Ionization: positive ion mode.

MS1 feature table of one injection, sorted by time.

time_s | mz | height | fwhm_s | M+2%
2859 | 235.186 | 1.2e4 | 52 | -
2859 | 1118.795 | 1.0e4 | 42 | -
2859 | 354.741 | 1.0e4 | 33 | -
2859 | 810.939 | 1.0e4 | 80 | -
2861 | 327.271 | 2.2e4 | 20 | -
2861 | 732.481 | 1.7e4 | 87 | -
2861 | 310.310 | 1.3e4 | 18 | -
2861 | 609.238 | 1.1e4 | 39 | -
2861 | 1060.511 | 9.2e3 | 26 | -
2861 | 342.741 | 9.1e3 | 18 | -
2863 | 708.437 | 1.3e4 | 67 | -
2863 | 712.456 | 1.0e4 | 28 | -
2865 | 377.047 | 1.2e4 | 26 | -
2865 | 117.591 | 8.9e3 | 26 | -
2868 | 1123.715 | 3.5e4 | 15 | -
2868 | 541.281 | 2.8e4 | 30 | -
2868 | 1139.569 | 1.7e4 | 28 | -
2868 | 463.131 | 1.5e4 | 60 | -
2868 | 223.506 | 1.2e4 | 35 | -
2870 | 1418.960 | 1.1e4 | 57 | -
2870 | 710.516 | 9.1e3 | 32 | -
2872 | 590.426 | 1.1e4 | 9 | -
2874 | 724.456 | 1.4e4 | 159 | -
2874 | 826.544 | 1.4e4 | 22 | -
2874 | 726.493 | 1.1e4 | 13 | -
2874 | 1125.760 | 1.0e4 | 17 | -
2874 | 619.530 | 9.3e3 | 39 | -
2876 | 380.027 | 3.1e4 | 13 | -
2876 | 1086.508 | 1.1e4 | 21 | -
2876 | 379.047 | 9.7e3 | 24 | -
2876 | 702.476 | 9.4e3 | 50 | -
2877 | 381.035 | 4.2e4 | 49 | -
2877 | 353.268 | 1.8e4 | 9 | -
2877 | 1425.041 | 1.2e4 | 49 | -
2877 | 826.517 | 9.5e3 | 30 | -
2877 | 715.511 | 9.3e3 | 13 | -
2879 | 188.019 | 2.8e4 | 28 | -
2879 | 345.282 | 1.7e4 | 28 | -
2879 | 215.849 | 1.0e4 | 15 | -
2879 | 117.591 | 9.7e3 | 22 | -
2879 | 1132.661 | 8.6e3 | 11 | -
2881 | 1125.616 | 1.1e4 | 56 | -
2883 | 1316.743 | 1.9e4 | 82 | -
2883 | 683.465 | 1.6e4 | 35 | -
2883 | 1102.616 | 9.7e3 | 13 | -
2883 | 727.495 | 9.6e3 | 15 | -
2883 | 717.529 | 9.2e3 | 28 | -
2885 | 376.021 | 1.4e4 | 7 | -
2887 | 308.000 | 2.9e4 | 9 | -
2887 | 327.271 | 2.5e4 | 109 | -
2887 | 716.598 | 1.3e4 | 45 | -
2887 | 1035.744 | 1.1e4 | 33 | -
2887 | 249.206 | 9.9e3 | 69 | -
2889 | 716.533 | 2.7e4 | 54 | -
2889 | 309.998 | 2.5e4 | 24 | -
2889 | 818.413 | 1.8e4 | 45 | -
2889 | 556.173 | 1.7e4 | 43 | -
2889 | 716.553 | 1.7e4 | 26 | -
2889 | 811.402 | 1.6e4 | 13 | -
2889 | 1101.767 | 1.3e4 | 47 | -
2889 | 1423.025 | 9.7e3 | 13 | -
2891 | 628.195 | 5.5e4 | 380 | -
2891 | 1118.764 | 1.3e4 | 51 | -
2891 | 776.234 | 9.4e3 | 11 | -
2892 | 188.020 | 3.2e4 | 9 | -
2892 | 1101.633 | 1.7e4 | 62 | -
2894 | 717.537 | 1.3e4 | 45 | -
2894 | 657.412 | 1.3e4 | 28 | -
2894 | 1424.031 | 8.7e3 | 23 | -
2896 | 188.019 | 3.0e4 | 17 | -
2898 | 382.029 | 3.2e4 | 34 | -
2898 | 716.584 | 2.2e4 | 37 | -
2898 | 266.232 | 2.0e4 | 51 | -
2898 | 189.018 | 1.8e4 | 45 | -
2898 | 709.454 | 1.7e4 | 23 | -
2898 | 378.018 | 1.7e4 | 11 | -
2898 | 1415.942 | 1.6e4 | 15 | -
2898 | 803.564 | 1.0e4 | 49 | -
2898 | 1119.769 | 9.0e3 | 50 | -
2898 | 1124.536 | 8.7e3 | 24 | -
2900 | 726.525 | 1.4e4 | 85 | -
2900 | 1062.508 | 1.2e4 | 17 | -
2900 | 562.320 | 9.1e3 | 30 | -
2902 | 469.354 | 3.0e4 | 73 | -
2902 | 309.998 | 2.7e4 | 38 | -
2902 | 269.814 | 1.1e4 | 9 | -
2902 | 810.436 | 1.1e4 | 56 | -
2902 | 824.528 | 8.7e3 | 15 | -
2906 | 235.186 | 1.2e4 | 36 | -
2908 | 382.029 | 3.2e4 | 9 | -
2908 | 188.019 | 2.9e4 | 21 | -
2908 | 378.018 | 1.4e4 | 17 | -
2908 | 359.752 | 9.9e3 | 34 | -
2908 | 497.111 | 9.5e3 | 52 | -
2908 | 757.559 | 9.4e3 | 30 | -
2909 | 1124.722 | 2.7e4 | 138 | -
2909 | 811.402 | 1.5e4 | 11 | -
2911 | 712.487 | 1.0e4 | 15 | -
2915 | 596.476 | 1.4e4 | 30 | -
2915 | 117.590 | 1.4e4 | 65 | -
2915 | 391.284 | 9.6e3 | 24 | -
2917 | 117.590 | 1.2e4 | 60 | -
2917 | 1039.796 | 9.2e3 | 30 | -
2919 | 382.029 | 3.0e4 | 17 | -
2919 | 189.018 | 1.7e4 | 17 | -
2921 | 551.853 | 1.5e4 | 36 | -
2921 | 117.590 | 1.2e4 | 32 | -
2921 | 1139.587 | 1.0e4 | 13 | -
2921 | 353.734 | 1.0e4 | 21 | -
2924 | 308.000 | 3.3e4 | 47 | -
2924 | 714.507 | 3.0e4 | 91 | -
2924 | 1139.576 | 1.3e4 | 89 | -
2924 | 685.455 | 1.2e4 | 15 | -
2926 | 702.475 | 9.1e3 | 15 | -
2928 | 188.019 | 3.2e4 | 44 | -
2928 | 562.344 | 1.3e4 | 74 | -
2928 | 723.459 | 9.7e3 | 38 | -
2930 | 266.232 | 1.6e4 | 26 | -
2930 | 715.511 | 1.3e4 | 56 | -
2930 | 359.749 | 1.1e4 | 21 | -
2930 | 601.425 | 8.8e3 | 15 | -
2932 | 609.270 | 2.0e4 | 38 | -
2932 | 1417.955 | 1.3e4 | 68 | -
2936 | 1165.658 | 9.9e3 | 60 | -
2936 | 726.491 | 9.0e3 | 17 | -
2938 | 725.473 | 9.4e3 | 34 | -
2939 | 381.035 | 4.0e4 | 19 | -
2939 | 1038.794 | 1.4e4 | 42 | -
2941 | 1085.520 | 9.7e3 | 17 | -
2943 | 309.997 | 2.2e4 | 13 | -
2943 | 1065.637 | 1.7e4 | 17 | -
2943 | 189.018 | 1.6e4 | 32 | -
2945 | 1495.781 | 1.6e4 | 94 | -
2947 | 1435.987 | 9.2e3 | 13 | -
2949 | 309.997 | 2.4e4 | 10 | -
2949 | 378.018 | 1.8e4 | 25 | -
2949 | 117.590 | 1.2e4 | 17 | -
2949 | 664.491 | 9.3e3 | 10 | -
2949 | 1024.787 | 9.0e3 | 31 | -
2951 | 237.187 | 9.9e3 | 8 | -
2951 | 1084.491 | 8.7e3 | 23 | -
2953 | 539.632 | 1.3e4 | 28 | -
2953 | 223.506 | 9.9e3 | 21 | -
2955 | 825.547 | 1.8e4 | 74 | -
2955 | 703.214 | 9.6e3 | 32 | -
2957 | 1164.652 | 1.3e4 | 47 | -
2957 | 697.481 | 1.2e4 | 34 | -
2957 | 818.915 | 1.1e4 | 25 | -
2957 | 715.511 | 8.6e3 | 8 | -
2959 | 188.020 | 2.7e4 | 23 | -
2959 | 803.562 | 1.0e4 | 55 | -
2959 | 235.185 | 9.2e3 | 29 | -
2960 | 117.590 | 1.3e4 | 62 | -
2960 | 685.496 | 9.3e3 | 51 | -
2960 | 1415.943 | 9.1e3 | 13 | -
2962 | 1104.706 | 1.2e4 | 64 | -
2962 | 640.287 | 8.8e3 | 19 | -
2964 | 1220.782 | 1.2e4 | 47 | -
2964 | 551.853 | 1.2e4 | 32 | -
2964 | 1039.797 | 1.1e4 | 13 | -
2966 | 539.621 | 1.1e4 | 59 | -
2966 | 377.047 | 9.6e3 | 8 | -
2966 | 1102.773 | 9.3e3 | 66 | -
2968 | 309.997 | 2.4e4 | 23 | -
2968 | 376.021 | 2.0e4 | 49 | -
2968 | 189.018 | 1.8e4 | 70 | -
2968 | 266.232 | 1.5e4 | 34 | -
2968 | 709.454 | 1.4e4 | 15 | -
2968 | 850.252 | 1.3e4 | 17 | -
2968 | 1083.502 | 1.1e4 | 93 | -
2968 | 1114.729 | 9.5e3 | 24 | -
2970 | 308.000 | 3.4e4 | 26 | -
2970 | 188.019 | 2.9e4 | 21 | -
2970 | 1139.578 | 1.2e4 | 13 | -
2970 | 824.503 | 1.0e4 | 17 | -
2972 | 1062.507 | 1.3e4 | 15 | -
2972 | 864.584 | 1.3e4 | 18 | -
2972 | 1086.510 | 1.2e4 | 30 | -
2974 | 1083.688 | 4.3e4 | 258 | -
2974 | 770.490 | 1.8e4 | 17 | -
2974 | 189.019 | 1.7e4 | 11 | -
2974 | 266.232 | 1.6e4 | 13 | -
2974 | 117.590 | 1.2e4 | 55 | -
2974 | 1085.695 | 1.2e4 | 68 | -
2974 | 562.328 | 9.7e3 | 72 | -
2974 | 1124.537 | 9.7e3 | 34 | -
2976 | 382.029 | 4.2e4 | 11 | -
2976 | 1355.781 | 2.6e4 | 24 | -
2976 | 828.577 | 1.9e4 | 40 | -
2977 | 811.401 | 1.1e4 | 20 | -
2977 | 1085.519 | 1.1e4 | 21 | -
2977 | 747.524 | 9.1e3 | 20 | -
2979 | 769.487 | 3.5e4 | 34 | -
2979 | 748.508 | 2.8e4 | 34 | -
2979 | 311.995 | 1.3e4 | 45 | -
2979 | 802.545 | 1.0e4 | 17 | -
2981 | 764.492 | 2.9e4 | 18 | -
2981 | 764.515 | 2.5e4 | 30 | -
2981 | 1183.666 | 1.7e4 | 24 | -
2981 | 609.269 | 1.2e4 | 15 | -
